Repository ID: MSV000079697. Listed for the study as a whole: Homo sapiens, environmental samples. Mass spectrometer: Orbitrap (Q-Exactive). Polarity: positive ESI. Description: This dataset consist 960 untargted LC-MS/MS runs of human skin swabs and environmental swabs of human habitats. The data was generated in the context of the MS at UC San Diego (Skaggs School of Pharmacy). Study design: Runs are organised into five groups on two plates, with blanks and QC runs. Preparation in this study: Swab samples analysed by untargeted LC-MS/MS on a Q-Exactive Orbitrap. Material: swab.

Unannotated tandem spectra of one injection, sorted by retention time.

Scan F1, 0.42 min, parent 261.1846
m/z = 131.1491, 149.0252, 205.1253
RelativeIntensity = 18, 100, 28

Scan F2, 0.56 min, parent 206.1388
m/z = 76.0763, 102.0553, 120.0810, 125.0598, 166.0862, 170.1176, 171.0650, 188.1279, 189.0068, 206.1417
RelativeIntensity = 100, 30, 98, 28, 28, 21, 33, 45, 13, 92

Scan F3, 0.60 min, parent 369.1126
m/z = 116.0719, 120.0810, 121.0858, 136.0766, 166.0861, 167.0920, 189.0092, 207.0663, 222.0461, 238.1210
RelativeIntensity = 5, 100, 10, 4, 93, 17, 5, 13, 5, 5

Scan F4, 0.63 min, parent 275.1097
m/z = 86.0978, 95.0505, 125.0614, 132.1035, 151.0774, 153.0931, 169.0857, 217.1042, 259.1150, 275.1096
RelativeIntensity = 9, 5, 7, 5, 5, 5, 9, 7, 11, 100

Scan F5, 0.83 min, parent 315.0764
m/z = 149.0598, 185.0119, 203.0226, 205.0556, 216.1230, 221.0332, 227.1128, 253.0919, 255.0853, 273.0913
RelativeIntensity = 46, 26, 100, 33, 41, 54, 22, 44, 45, 25

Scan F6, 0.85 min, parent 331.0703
m/z = 141.0222, 159.0328, 185.0120, 203.0226, 204.0260, 221.0331, 222.0364, 331.0699
RelativeIntensity = 3, 6, 26, 100, 8, 46, 4, 26

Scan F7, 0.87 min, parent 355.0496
m/z = 183.0131, 203.0259, 224.0780, 249.0620, 250.0625, 275.0403, 276.0426, 293.0514, 294.0526, 337.0381
RelativeIntensity = 58, 21, 17, 100, 20, 52, 19, 79, 21, 25

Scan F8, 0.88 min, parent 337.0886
m/z = 183.0131, 191.0291, 206.0923, 209.0399, 249.0599, 255.0809, 273.0913, 275.0391, 293.0497, 317.0811
RelativeIntensity = 32, 100, 48, 23, 51, 22, 17, 28, 37, 29

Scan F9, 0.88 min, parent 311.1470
m/z = 95.0505, 139.0520, 165.0562, 182.0834, 185.0142, 203.0257, 221.0365, 293.1369, 295.1223, 311.1463
RelativeIntensity = 2, 4, 2, 2, 2, 4, 4, 8, 4, 100

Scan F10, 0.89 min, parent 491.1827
m/z = 185.0150, 203.0226, 221.0333, 238.0288, 302.0444, 327.1115, 345.1219, 346.0345, 346.1249, 347.0400
RelativeIntensity = 10, 57, 31, 20, 36, 36, 100, 44, 22, 16

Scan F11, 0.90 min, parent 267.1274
m/z = 111.0451, 125.0608, 183.0132, 185.0123, 194.0534, 203.0224, 207.1014, 209.0787, 221.0332, 224.1278
RelativeIntensity = 15, 16, 37, 18, 16, 100, 15, 22, 46, 15

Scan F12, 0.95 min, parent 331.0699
m/z = 141.0222, 159.0329, 185.0120, 203.0226, 204.0260, 221.0331, 222.0365, 331.0699
RelativeIntensity = 3, 6, 27, 100, 8, 47, 4, 26

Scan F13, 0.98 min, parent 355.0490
m/z = 183.0132, 203.0259, 227.0261, 229.0379, 249.0618, 250.0629, 275.0396, 293.0515, 294.0516, 337.0419
RelativeIntensity = 66, 32, 32, 21, 93, 23, 61, 100, 32, 29

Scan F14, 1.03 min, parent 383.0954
m/z = 114.0931, 183.1014, 185.0422, 188.0730, 203.0249, 221.0447, 225.1121, 242.9983, 271.0524, 383.0944
RelativeIntensity = 8, 3, 20, 3, 3, 10, 4, 7, 3, 100

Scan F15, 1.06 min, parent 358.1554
m/z = 85.0298, 114.0927, 127.0407, 145.0515, 199.0646, 217.0748, 227.0597, 245.0698, 246.0770, 263.0839
RelativeIntensity = 12, 13, 9, 11, 27, 45, 18, 100, 11, 14

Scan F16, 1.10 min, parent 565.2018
m/z = 146.0601, 188.0706, 189.0737, 205.0971
RelativeIntensity = 18, 100, 11, 30

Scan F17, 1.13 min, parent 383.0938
m/z = 114.0927, 185.0451, 188.0738, 221.0443, 221.0800, 225.0451, 225.1117, 243.0572, 271.0513, 289.0622
RelativeIntensity = 92, 100, 32, 35, 29, 24, 26, 68, 28, 27

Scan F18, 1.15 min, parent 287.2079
m/z = 123.0457, 135.0459, 139.0407, 182.1568, 184.1697, 228.1593, 241.0751, 243.0583, 261.0594, 287.2073
RelativeIntensity = 28, 26, 18, 45, 23, 21, 21, 18, 51, 100

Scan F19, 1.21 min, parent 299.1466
m/z = 87.0453, 89.0611, 99.0456, 109.0658, 114.0917, 133.0877, 203.0257, 281.1418, 283.1782, 299.1460
RelativeIntensity = 10, 15, 6, 3, 20, 9, 6, 7, 6, 100

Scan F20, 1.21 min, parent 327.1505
m/z = 89.0612, 98.9856, 109.0662, 133.0863, 141.0928, 151.0770, 267.1230, 283.1756, 284.1513, 327.1513
RelativeIntensity = 15, 8, 3, 10, 7, 3, 3, 15, 3, 100

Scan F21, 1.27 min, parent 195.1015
m/z = 89.0602, 107.0859, 109.0651, 131.0856, 135.0442, 135.0804, 137.0599, 149.0962, 177.0912, 195.1043
RelativeIntensity = 45, 55, 41, 33, 32, 49, 37, 44, 43, 100

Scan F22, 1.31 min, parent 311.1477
m/z = 99.0452, 121.0409, 139.0405, 151.0392, 151.0770, 243.0552, 271.0534, 293.1132, 293.1414, 311.1464
RelativeIntensity = 3, 3, 6, 32, 4, 5, 4, 3, 3, 100

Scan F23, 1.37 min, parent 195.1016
m/z = 89.0603, 107.0859, 109.0653, 121.1014, 131.0872, 135.0441, 135.0804, 149.0961, 177.0935, 195.1041
RelativeIntensity = 28, 51, 28, 33, 25, 28, 44, 64, 39, 100

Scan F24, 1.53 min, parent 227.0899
m/z = 85.0654, 99.0445, 109.0664, 123.0806, 125.0962, 165.0911, 167.0702, 183.0658, 183.1043, 227.0889
RelativeIntensity = 41, 45, 44, 52, 49, 46, 51, 48, 43, 100

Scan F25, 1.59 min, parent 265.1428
m/z = 119.0858, 120.0811, 135.0804, 159.1168, 161.0983, 165.0912, 175.0752, 187.1116, 203.1067, 247.1326
RelativeIntensity = 52, 52, 96, 51, 60, 52, 100, 60, 85, 69

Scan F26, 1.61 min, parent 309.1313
m/z = 85.0661, 93.0711, 99.0454, 123.0818, 139.0388, 153.0428, 153.0932, 291.1289, 293.1420, 309.1302
RelativeIntensity = 5, 3, 3, 4, 6, 4, 6, 4, 7, 100

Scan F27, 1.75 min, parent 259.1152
m/z = 98.9757, 139.0754, 146.0446, 156.1383, 157.1419, 167.0705, 185.0804, 187.0942, 217.0378, 259.1151
RelativeIntensity = 3, 5, 4, 63, 7, 4, 6, 12, 5, 100

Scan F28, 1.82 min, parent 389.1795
m/z = 89.0602, 123.0456, 133.0877, 137.0597, 149.0233, 161.0598, 167.0336, 185.0809, 193.0886, 389.1783
RelativeIntensity = 2, 1, 1, 1, 23, 1, 2, 3, 1, 100

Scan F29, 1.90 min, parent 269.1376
m/z = 99.0445, 101.0601, 123.0806, 125.0598, 205.1222, 209.1171, 215.1065, 233.1169, 251.1274, 269.1411
RelativeIntensity = 28, 41, 23, 100, 26, 66, 26, 39, 59, 58

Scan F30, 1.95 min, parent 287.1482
m/z = 101.0601, 125.0598, 127.0755, 139.0752, 205.1222, 209.1171, 233.1169, 251.1275, 270.1340, 287.1459
RelativeIntensity = 24, 100, 24, 17, 25, 76, 28, 57, 15, 57

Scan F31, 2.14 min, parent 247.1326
m/z = 95.0496, 119.0858, 123.0806, 131.0856, 145.1012, 159.0805, 187.1116, 199.1117, 211.1120, 229.1228
RelativeIntensity = 57, 41, 66, 40, 41, 55, 35, 100, 45, 36

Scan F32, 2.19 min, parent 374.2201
m/z = 77.0059, 95.0163, 121.0317, 145.0679, 146.0703, 147.0471, 189.0940, 191.0733, 233.1202, 321.1723
RelativeIntensity = 22, 64, 6, 100, 9, 43, 30, 7, 16, 23

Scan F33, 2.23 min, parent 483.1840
m/z = 86.0976, 107.0502, 123.0455, 137.0597, 138.0648, 153.0561, 184.0756, 257.0842, 303.0907
RelativeIntensity = 22, 23, 28, 100, 31, 23, 33, 24, 40

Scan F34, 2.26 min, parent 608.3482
m/z = 89.0613, 109.0302, 125.0616, 133.0879, 153.0570, 197.0841, 259.1175, 303.1495, 347.1697, 391.1960
RelativeIntensity = 63, 44, 25, 53, 100, 23, 33, 50, 63, 45

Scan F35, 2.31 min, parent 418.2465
m/z = 77.0059, 95.0163, 121.0317, 145.0679, 147.0471, 165.0576, 189.0940, 191.0733, 330.1093, 365.1986
RelativeIntensity = 21, 74, 11, 63, 100, 11, 28, 17, 14, 15

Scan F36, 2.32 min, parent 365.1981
m/z = 77.0059, 95.0163, 121.0317, 145.0679, 147.0471, 165.0576, 189.0940, 191.0732, 234.1234, 319.1421
RelativeIntensity = 23, 100, 10, 40, 56, 7, 15, 6, 15, 8

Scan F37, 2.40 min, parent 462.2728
m/z = 77.0059, 95.0163, 121.0317, 145.0680, 147.0471, 148.0488, 165.0577, 189.0940, 191.0733, 409.2249
RelativeIntensity = 17, 53, 9, 27, 100, 9, 10, 11, 25, 6

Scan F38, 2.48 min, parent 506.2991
m/z = 77.0060, 95.0164, 121.0317, 145.0680, 147.0472, 148.0489, 165.0577, 189.0941, 191.0733, 235.0994
RelativeIntensity = 19, 49, 8, 21, 100, 8, 8, 10, 25, 6

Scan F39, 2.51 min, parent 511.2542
m/z = 151.0389, 155.0698, 170.0568, 181.0494, 199.0603, 295.1327, 325.0916, 493.2431, 494.2461, 511.2540
RelativeIntensity = 3, 1, 2, 21, 1, 1, 1, 8, 3, 100

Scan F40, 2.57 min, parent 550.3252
m/z = 77.0059, 95.0163, 121.0317, 145.0679, 147.0471, 148.0489, 165.0577, 189.0940, 191.0732, 235.0993
RelativeIntensity = 17, 58, 9, 23, 100, 9, 11, 11, 27, 9

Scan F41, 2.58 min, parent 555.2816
m/z = 137.0596, 167.0705, 177.0911, 181.0494, 182.0528, 199.0632, 219.1050, 537.2702, 538.2734, 555.2807
RelativeIntensity = 2, 1, 1, 16, 2, 1, 1, 7, 2, 100

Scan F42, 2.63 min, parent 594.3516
m/z = 77.0059, 95.0163, 121.0317, 145.0679, 147.0471, 148.0486, 165.0577, 189.0940, 191.0733, 235.0994
RelativeIntensity = 19, 59, 10, 23, 100, 8, 10, 11, 29, 9

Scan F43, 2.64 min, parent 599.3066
m/z = 167.0702, 181.0494, 249.1120, 581.2961, 582.3001, 583.2993, 599.3066
RelativeIntensity = 1, 1, 4, 7, 3, 1, 100

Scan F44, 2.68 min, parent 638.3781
m/z = 77.0060, 95.0163, 121.0317, 145.0680, 147.0472, 148.0491, 165.0577, 189.0941, 191.0733, 235.0995
RelativeIntensity = 19, 61, 11, 22, 100, 8, 9, 9, 29, 10

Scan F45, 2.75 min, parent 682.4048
m/z = 77.0059, 95.0164, 121.0317, 145.0679, 147.0472, 148.0484, 165.0578, 189.0941, 191.0733, 235.0995
RelativeIntensity = 16, 62, 10, 20, 100, 7, 11, 9, 30, 10

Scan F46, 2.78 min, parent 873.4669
m/z = 873.4660
RelativeIntensity = 100

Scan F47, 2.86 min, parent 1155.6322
m/z = 137.0612, 181.0512, 407.0871, 1155.6329
RelativeIntensity = 1, 1, 1, 100

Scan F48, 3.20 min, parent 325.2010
m/z = 95.0861, 99.0445, 107.0859, 109.0651, 111.0808, 123.0806, 137.0598, 163.0754, 251.1617, 325.2045
RelativeIntensity = 56, 100, 66, 70, 57, 65, 75, 63, 71, 72

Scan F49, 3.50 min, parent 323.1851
m/z = 81.0705, 93.0713, 95.0860, 99.0445, 107.0858, 109.0652, 123.0821, 135.0805, 287.1688, 323.1883
RelativeIntensity = 27, 36, 32, 31, 31, 29, 32, 44, 31, 100

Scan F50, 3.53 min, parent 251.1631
m/z = 93.0703, 99.0444, 105.0702, 107.0858, 123.0805, 125.0962, 133.1011, 145.1010, 175.1117, 251.1617
RelativeIntensity = 20, 13, 14, 14, 16, 14, 17, 13, 13, 100

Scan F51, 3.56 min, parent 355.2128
m/z = 95.0860, 111.0808, 125.0962, 137.0596, 163.1117, 167.0701, 301.1793, 319.1900, 327.1227, 355.2174
RelativeIntensity = 52, 50, 48, 45, 47, 78, 73, 100, 52, 64

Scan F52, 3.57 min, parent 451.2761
m/z = 99.0445, 107.0858, 109.0651, 123.0806, 125.0962, 137.0597, 237.1093, 335.1817, 433.2611, 451.2699
RelativeIntensity = 9, 8, 9, 7, 11, 8, 7, 8, 7, 100

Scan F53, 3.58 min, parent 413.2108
m/z = 93.0703, 95.0859, 99.0444, 101.0601, 107.0859, 109.0651, 125.0962, 209.1203, 351.2165, 413.2141
RelativeIntensity = 11, 12, 13, 12, 15, 11, 18, 11, 14, 100

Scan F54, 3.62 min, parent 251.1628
m/z = 85.0654, 93.0704, 107.0859, 123.0806, 133.1013, 151.1117, 169.1223, 175.1117, 233.1535, 251.1623
RelativeIntensity = 15, 31, 15, 19, 27, 18, 22, 15, 15, 100

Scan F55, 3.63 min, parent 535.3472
m/z = 89.0611, 93.0714, 95.0508, 99.0444, 107.0859, 109.0652, 125.0963, 137.0596, 535.3461
RelativeIntensity = 1, 1, 1, 1, 1, 1, 1, 1, 100

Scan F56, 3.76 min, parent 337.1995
m/z = 81.0704, 93.0704, 95.0860, 99.0444, 107.0859, 119.0856, 123.0821, 133.1012, 209.1171, 337.1980
RelativeIntensity = 11, 12, 12, 10, 13, 11, 13, 11, 16, 100

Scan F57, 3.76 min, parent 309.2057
m/z = 81.0705, 93.0704, 95.0860, 99.0445, 107.0859, 109.1015, 123.0806, 125.0963, 205.1223, 291.2011
RelativeIntensity = 73, 62, 78, 81, 100, 62, 60, 80, 84, 75

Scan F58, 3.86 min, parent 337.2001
m/z = 81.0705, 87.0810, 93.0703, 95.0859, 99.0445, 107.0858, 109.0651, 123.0807, 133.1012, 337.1980
RelativeIntensity = 14, 11, 15, 15, 13, 17, 11, 12, 13, 100

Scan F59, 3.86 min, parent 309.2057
m/z = 93.0703, 95.0860, 99.0444, 107.0858, 121.1013, 123.0806, 125.0962, 151.1117, 291.2000, 309.2093
RelativeIntensity = 52, 49, 60, 62, 45, 50, 56, 41, 59, 100

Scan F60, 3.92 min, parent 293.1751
m/z = 81.0705, 93.0703, 95.0859, 99.0444, 105.0702, 107.0859, 121.1013, 123.0806, 127.1119, 293.1779
RelativeIntensity = 64, 70, 81, 82, 65, 81, 64, 59, 64, 100

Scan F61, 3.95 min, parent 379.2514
m/z = 81.0705, 93.0704, 95.0870, 99.0445, 107.0858, 123.0821, 125.0963, 127.1120, 133.1013, 209.1168
RelativeIntensity = 75, 94, 79, 82, 94, 72, 77, 88, 79, 100

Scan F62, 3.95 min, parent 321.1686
m/z = 81.0705, 85.0654, 93.0713, 95.0860, 101.0602, 107.0858, 123.0807, 133.1012, 159.1191, 321.1724
RelativeIntensity = 13, 15, 15, 14, 12, 15, 14, 13, 14, 100

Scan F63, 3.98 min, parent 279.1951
m/z = 81.0705, 93.0704, 95.0860, 105.0702, 107.0858, 121.1014, 133.1013, 135.1169, 261.1891, 279.1990
RelativeIntensity = 62, 70, 68, 57, 68, 59, 59, 61, 64, 100

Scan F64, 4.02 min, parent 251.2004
m/z = 81.0705, 93.0704, 95.0860, 99.0808, 107.0859, 109.1015, 119.0858, 121.1013, 133.1012, 135.1169
RelativeIntensity = 100, 66, 98, 58, 78, 53, 61, 63, 43, 59

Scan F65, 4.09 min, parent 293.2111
m/z = 81.0705, 93.0703, 95.0496, 95.0860, 107.0859, 121.1014, 133.1012, 151.1117, 163.1116, 209.1172
RelativeIntensity = 57, 68, 77, 71, 70, 51, 54, 78, 49, 100

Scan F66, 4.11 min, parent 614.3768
m/z = 85.0300, 125.0980, 127.0409, 145.0517, 163.0626, 219.2146, 237.2254, 238.2289, 255.2365, 256.2351
RelativeIntensity = 35, 11, 19, 28, 50, 27, 41, 9, 100, 22

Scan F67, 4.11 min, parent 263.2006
m/z = 81.0705, 93.0703, 95.0860, 107.0858, 109.1015, 119.0858, 121.1028, 135.1169, 159.1168, 245.1899
RelativeIntensity = 95, 100, 100, 95, 94, 66, 79, 85, 100, 69

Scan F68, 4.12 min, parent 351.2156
m/z = 81.0704, 93.0703, 95.0859, 99.0444, 107.0858, 109.1015, 119.0871, 123.0807, 133.1029, 351.2141
RelativeIntensity = 9, 11, 11, 9, 11, 9, 9, 8, 8, 100

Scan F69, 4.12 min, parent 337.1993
m/z = 81.0705, 93.0703, 95.0859, 101.0601, 107.0858, 119.0857, 123.0806, 133.1029, 319.1952, 337.2043
RelativeIntensity = 43, 65, 50, 51, 65, 40, 48, 48, 42, 100

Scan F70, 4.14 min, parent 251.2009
m/z = 81.0704, 93.0703, 95.0859, 107.0858, 109.1014, 121.1013, 133.1012, 135.1168, 149.0961, 251.2045
RelativeIntensity = 90, 95, 100, 94, 55, 89, 50, 72, 47, 58

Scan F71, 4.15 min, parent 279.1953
m/z = 81.0704, 93.0703, 95.0860, 107.0858, 109.1015, 133.1012, 135.1168, 159.1168, 261.1847, 279.1992
RelativeIntensity = 72, 93, 76, 93, 60, 85, 100, 80, 68, 66

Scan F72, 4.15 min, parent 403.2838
m/z = 95.0860, 125.0963, 226.2164, 227.2197, 240.2320, 270.2425, 271.2459
RelativeIntensity = 3, 4, 100, 18, 5, 75, 17

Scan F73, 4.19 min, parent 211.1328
m/z = 83.0497, 83.0862, 95.0496, 95.0860, 99.0445, 105.0339, 111.0444, 149.0598, 193.1223, 211.1361
RelativeIntensity = 40, 43, 33, 31, 37, 36, 100, 61, 51, 84

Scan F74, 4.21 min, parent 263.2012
m/z = 81.0705, 93.0704, 95.0860, 107.0858, 109.0651, 109.1015, 121.1014, 135.1169, 177.1637, 263.2047
RelativeIntensity = 83, 68, 91, 91, 100, 80, 97, 67, 90, 77

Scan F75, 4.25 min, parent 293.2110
m/z = 81.0705, 93.0703, 95.0860, 107.0859, 121.1013, 133.1012, 149.0961, 259.1691, 275.2001, 277.1844
RelativeIntensity = 60, 68, 62, 68, 57, 59, 53, 68, 100, 61

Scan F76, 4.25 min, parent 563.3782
m/z = 89.0603, 93.0704, 99.0456, 107.0859, 125.0961, 189.1146, 213.1150, 227.1275, 447.2809, 563.3771
RelativeIntensity = 1, 1, 1, 1, 1, 1, 1, 1, 1, 100

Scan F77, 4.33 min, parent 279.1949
m/z = 81.0704, 93.0703, 95.0860, 107.0859, 109.0651, 109.1014, 111.0443, 111.0807, 133.0650, 135.1168
RelativeIntensity = 83, 77, 94, 73, 58, 68, 100, 81, 57, 59

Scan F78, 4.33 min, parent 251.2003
m/z = 81.0704, 93.0703, 95.0860, 97.0652, 107.0858, 109.1014, 121.1012, 133.1011, 135.1168, 149.0980
RelativeIntensity = 89, 100, 92, 54, 93, 59, 67, 49, 58, 42

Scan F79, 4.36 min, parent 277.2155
m/z = 81.0704, 93.0703, 95.0859, 107.0858, 111.0807, 121.1013, 131.0492, 132.0570, 133.1012, 149.1324
RelativeIntensity = 52, 56, 60, 55, 50, 59, 100, 65, 46, 50

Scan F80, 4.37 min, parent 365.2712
m/z = 81.0704, 93.0704, 95.0860, 107.0859, 109.1015, 111.0808, 121.0400, 133.1012, 135.1169, 349.2174
RelativeIntensity = 85, 94, 100, 93, 83, 61, 61, 63, 66, 90

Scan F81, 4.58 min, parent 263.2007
m/z = 81.0705, 89.0238, 93.0703, 95.0860, 107.0858, 109.1015, 111.0807, 121.1014, 135.1168, 159.1167
RelativeIntensity = 80, 78, 76, 100, 95, 76, 62, 72, 71, 89

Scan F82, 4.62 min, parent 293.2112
m/z = 81.0705, 93.0703, 95.0860, 107.0858, 109.1014, 121.1014, 151.1117, 209.1171, 275.2000, 277.2206
RelativeIntensity = 81, 72, 92, 90, 72, 69, 95, 67, 100, 65

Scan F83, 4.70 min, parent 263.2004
m/z = 81.0705, 93.0704, 95.0860, 107.0858, 109.1015, 119.0857, 121.1013, 133.1030, 135.1168, 159.1168
RelativeIntensity = 73, 83, 100, 71, 61, 54, 80, 60, 55, 92

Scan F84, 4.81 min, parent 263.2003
m/z = 81.0705, 93.0703, 95.0860, 107.0858, 109.1014, 121.1014, 133.1011, 135.1169, 147.1168, 149.1325
RelativeIntensity = 87, 82, 89, 98, 91, 100, 62, 89, 63, 67

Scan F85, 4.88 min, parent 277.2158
m/z = 81.0704, 93.0703, 95.0860, 105.0702, 107.0859, 109.1014, 119.0857, 121.1013, 133.1012, 135.1169
RelativeIntensity = 86, 86, 100, 65, 69, 55, 93, 73, 64, 45

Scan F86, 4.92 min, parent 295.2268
m/z = 81.0704, 93.0703, 95.0859, 107.0858, 109.1014, 119.0857, 121.1013, 133.1012, 135.1168, 277.2158
RelativeIntensity = 98, 69, 94, 56, 68, 48, 54, 51, 43, 100

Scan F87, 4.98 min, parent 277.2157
m/z = 81.0704, 93.0703, 95.0860, 105.0702, 107.0858, 109.1015, 119.0857, 121.1029, 133.1012, 135.1169
RelativeIntensity = 93, 90, 100, 65, 73, 56, 69, 70, 72, 64

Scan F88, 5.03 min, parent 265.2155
m/z = 81.0705, 93.0703, 95.0860, 107.0859, 109.1015, 111.0807, 121.1014, 123.1170, 135.1169, 229.1947
RelativeIntensity = 85, 50, 100, 57, 64, 69, 58, 46, 44, 47

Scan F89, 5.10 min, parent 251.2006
m/z = 81.0704, 93.0703, 95.0859, 107.0858, 109.1014, 111.0807, 121.1013, 135.1168, 215.1792, 251.2044
RelativeIntensity = 91, 72, 100, 61, 61, 69, 76, 65, 77, 86

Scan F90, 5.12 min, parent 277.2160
m/z = 81.0704, 93.0703, 95.0860, 107.0858, 109.1014, 119.0857, 121.1013, 133.1011, 135.1169, 149.1325
RelativeIntensity = 81, 100, 89, 80, 61, 68, 81, 61, 73, 53

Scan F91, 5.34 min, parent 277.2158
m/z = 79.0548, 81.0704, 93.0703, 95.0860, 107.0858, 109.1015, 121.1013, 133.1011, 135.1168, 235.1690
RelativeIntensity = 42, 100, 97, 91, 72, 58, 67, 43, 60, 74

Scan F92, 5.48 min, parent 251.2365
m/z = 81.0705, 83.0861, 93.0703, 95.0860, 97.1015, 109.1015, 121.1014, 123.1169, 183.1743, 225.2211
RelativeIntensity = 74, 35, 25, 100, 26, 55, 32, 30, 27, 38

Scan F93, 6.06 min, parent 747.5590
m/z = 85.0765, 747.5588
RelativeIntensity = 1, 100

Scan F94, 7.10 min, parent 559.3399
m/z = 95.0507, 128.9229, 149.0982, 204.9542, 222.9644, 223.9708, 224.9639, 279.0270, 280.0347, 335.0895
RelativeIntensity = 7, 8, 6, 13, 84, 7, 7, 100, 17, 15

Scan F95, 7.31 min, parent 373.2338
m/z = 80.9489, 90.9771, 91.9228, 91.9279, 253.9004, 327.2266, 328.2297, 373.2380
RelativeIntensity = 4, 72, 3, 4, 3, 100, 24, 28

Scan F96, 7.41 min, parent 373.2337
m/z = 80.9494, 90.9772, 114.9703, 327.2267, 328.2306, 329.2423, 373.2385
RelativeIntensity = 4, 71, 3, 100, 24, 4, 18

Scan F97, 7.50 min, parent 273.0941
m/z = 110.0725, 112.0884, 136.0879, 137.0832, 150.1047, 163.0992, 165.0100, 174.0101, 232.0719, 273.0939
RelativeIntensity = 4, 7, 3, 3, 10, 4, 7, 3, 4, 100

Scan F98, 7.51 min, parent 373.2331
m/z = 90.9771, 327.2266, 328.2303, 373.2357
RelativeIntensity = 67, 100, 27, 24

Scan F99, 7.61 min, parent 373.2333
m/z = 90.9771, 327.1925, 327.2268, 328.2308, 373.2364
RelativeIntensity = 51, 6, 100, 16, 21

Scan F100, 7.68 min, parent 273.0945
m/z = 109.0770, 110.0722, 122.0726, 124.0882, 150.1048, 163.0994, 165.0100, 214.1107, 233.0789, 273.0942
RelativeIntensity = 5, 3, 3, 5, 11, 3, 6, 3, 4, 100

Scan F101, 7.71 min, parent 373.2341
m/z = 90.9771, 91.9238, 327.1925, 327.2270, 328.2362, 373.2353
RelativeIntensity = 58, 4, 5, 100, 18, 23

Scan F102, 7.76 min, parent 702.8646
m/z = 90.9771, 158.9640, 226.9513, 227.9545, 294.9384, 362.9259, 430.9135
RelativeIntensity = 40, 48, 100, 4, 6, 19, 6

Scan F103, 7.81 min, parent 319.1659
m/z = 90.9780, 149.0721, 184.8890, 216.8534, 234.8644, 256.8485, 272.8597, 274.8591, 278.1442, 319.1662
RelativeIntensity = 4, 3, 13, 3, 4, 5, 5, 23, 3, 100

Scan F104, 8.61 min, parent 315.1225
m/z = 105.0350, 149.0597, 150.0634
RelativeIntensity = 19, 100, 10

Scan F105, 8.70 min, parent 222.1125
m/z = 119.0494, 141.9605, 155.9747, 156.9825, 159.9714, 163.0413, 177.9589, 178.1250, 200.9754, 222.1160
RelativeIntensity = 30, 21, 97, 35, 20, 21, 61, 23, 100, 65

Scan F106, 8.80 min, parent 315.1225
m/z = 105.0350, 149.0597, 150.0631
RelativeIntensity = 15, 100, 11

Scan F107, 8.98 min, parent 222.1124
m/z = 113.9641, 119.0508, 141.9605, 155.9748, 156.9826, 174.9957, 177.9565, 178.1227, 200.9722, 222.1158
RelativeIntensity = 37, 43, 26, 93, 34, 30, 68, 36, 100, 82
